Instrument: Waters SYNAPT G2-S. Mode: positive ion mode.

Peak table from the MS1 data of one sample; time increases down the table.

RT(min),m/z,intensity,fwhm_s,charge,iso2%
10.24,331.211,1.5e2,9,-,-
10.24,144.986,1.4e2,5,-,-
10.24,131.078,1.4e2,7,-,-
10.24,233.115,1.2e2,9,-,-
10.25,311.146,3.3e2,9,-,-
10.25,277.177,2.9e2,21,-,-
10.25,173.090,2.0e2,5,-,-
10.25,101.958,1.8e2,11,-,-
10.25,225.908,1.7e2,8,-,-
10.25,138.965,9.5e1,6,-,-
10.26,351.255,3.3e2,7,-,-
10.26,281.171,2.4e2,6,-,-
10.26,293.174,1.9e2,8,-,-
10.26,313.165,1.7e2,6,-,-
10.26,173.167,1.0e2,9,-,-
10.27,357.172,3.6e2,5,1,-
10.27,263.161,2.9e2,10,-,-
10.27,219.052,1.8e2,4,-,-
10.27,151.916,1.3e2,5,-,-
10.28,297.169,2.5e2,8,-,-
10.28,177.049,2.5e2,5,-,-
10.28,94.959,2.4e2,9,-,-
10.28,250.176,2.4e2,9,-,-
10.28,171.114,2.1e2,21,-,-
10.28,561.414,1.6e2,19,-,-
10.28,193.119,1.2e2,11,-,-
10.29,243.082,3.7e2,10,-,-
10.29,99.961,3.3e2,6,-,-
10.29,285.096,2.1e2,13,-,-
10.29,273.093,1.9e2,7,-,-
10.29,112.960,1.8e2,33,-,-
10.29,145.948,1.6e2,12,-,-
10.29,217.156,1.4e2,10,-,-
10.31,281.101,4.3e2,9,-,-
10.31,213.144,4.2e2,17,-,-
10.31,143.953,3.3e2,11,-,-
10.31,109.095,2.3e2,10,-,-
10.31,284.295,2.2e2,8,-,-
10.31,243.881,2.1e2,8,-,-
10.31,214.138,1.7e2,6,-,-
